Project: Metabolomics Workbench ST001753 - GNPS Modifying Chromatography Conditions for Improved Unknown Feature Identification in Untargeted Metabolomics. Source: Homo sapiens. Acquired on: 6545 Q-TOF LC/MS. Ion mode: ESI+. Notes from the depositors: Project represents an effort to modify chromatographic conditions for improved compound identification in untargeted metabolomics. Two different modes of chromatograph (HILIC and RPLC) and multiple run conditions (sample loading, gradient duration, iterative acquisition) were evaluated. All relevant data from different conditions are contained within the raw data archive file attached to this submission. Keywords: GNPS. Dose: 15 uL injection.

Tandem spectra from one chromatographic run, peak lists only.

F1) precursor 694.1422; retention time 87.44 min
peaks = [(694.1428, 100), (647.8719, 15), (617.6525, 6), (607.6425, 10), (590.6591, 10), (559.0140, 6), (394.3943, 2)]

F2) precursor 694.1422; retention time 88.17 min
peaks = [(694.1375, 100), (691.5901, 2), (534.8065, 6), (497.7134, 8), (418.8736, 15)]

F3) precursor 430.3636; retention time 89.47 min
peaks = [(362.0168, 5), (236.9051, 16), (81.0670, 16), (69.0688, 14), (45.0458, 100)]

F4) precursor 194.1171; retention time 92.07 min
peaks = [(194.1145, 63), (135.0427, 100), (81.0704, 8), (59.0719, 4), (58.0657, 49)]

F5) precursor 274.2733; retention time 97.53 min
peaks = [(274.2707, 100), (106.0855, 22), (88.0751, 16), (85.1037, 4), (43.0553, 27)]

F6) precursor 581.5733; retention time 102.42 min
peaks = [(538.5403, 20), (538.4055, 4), (537.5319, 100), (415.1637, 3), (300.3055, 9), (300.2882, 9), (299.3055, 23), (298.3081, 5), (283.2780, 4), (282.2796, 33), (281.2942, 24), (127.1498, 3), (45.0451, 58), (44.0499, 7)]

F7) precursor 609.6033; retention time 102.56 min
peaks = [(609.5960, 5), (577.3672, 3), (577.1292, 6), (566.5640, 23), (565.5645, 100), (355.0693, 8), (327.3362, 6), (310.3062, 6), (309.3260, 18), (307.1512, 3), (300.3006, 3), (299.3048, 9), (282.2769, 8), (281.2903, 6), (281.0538, 4), (278.1648, 3), (225.2173, 5), (221.0724, 4), (123.0806, 3), (46.0410, 5), (45.0453, 62)]

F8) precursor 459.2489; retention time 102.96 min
peaks = [(314.1558, 9), (252.1185, 6), (198.0614, 3), (191.1176, 3), (133.0840, 6), (123.0389, 6), (119.0841, 12), (99.0797, 10), (83.0482, 4), (46.0411, 10), (45.0454, 100)]

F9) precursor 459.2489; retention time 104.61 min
peaks = [(459.2542, 4), (443.2809, 3), (348.0596, 3), (281.1843, 7), (185.1487, 10), (177.1127, 6), (135.0791, 7), (123.0384, 5), (119.0843, 16), (101.1158, 6), (100.1106, 6), (74.0961, 4), (45.0451, 100)]

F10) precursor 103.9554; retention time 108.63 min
peaks = [(58.2517, 32), (45.0575, 100)]

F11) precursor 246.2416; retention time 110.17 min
peaks = [(246.2406, 100), (228.2315, 15), (214.1248, 8), (202.2153, 7), (198.2173, 3), (185.1282, 6), (183.1609, 4), (124.0865, 3), (106.0884, 11), (102.0909, 13), (88.0759, 13), (82.0631, 4), (70.0647, 6), (57.0709, 14), (43.0543, 11)]

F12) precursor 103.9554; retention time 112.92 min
peaks = [(77.0136, 63), (60.0803, 100), (58.0634, 20)]

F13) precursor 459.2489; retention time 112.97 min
peaks = [(415.2133, 10), (281.1377, 3), (123.1192, 5), (119.0853, 31), (91.0376, 5), (69.0335, 4), (45.0455, 100)]

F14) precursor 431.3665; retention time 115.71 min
peaks = [(415.2548, 4), (283.1094, 6), (282.1414, 5), (281.1353, 4), (135.0785, 13), (119.0864, 14), (89.0608, 9), (55.0181, 5), (46.0487, 7), (45.0453, 100)]

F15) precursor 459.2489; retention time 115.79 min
peaks = [(281.1316, 4), (205.1159, 5), (135.0815, 10), (120.0887, 4), (119.0855, 13), (105.0696, 4), (89.0618, 4), (79.0540, 5), (74.0963, 5), (45.0451, 100)]

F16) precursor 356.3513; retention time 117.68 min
peaks = [(356.3505, 100), (314.9023, 3), (311.2985, 1), (295.1277, 2), (294.2361, 3), (287.8970, 5), (285.8977, 4), (227.1265, 1), (197.0550, 2), (183.0626, 3), (135.0400, 1), (106.0882, 2), (95.0836, 6), (83.0854, 10), (72.0775, 1), (45.0461, 13), (41.9949, 1)]
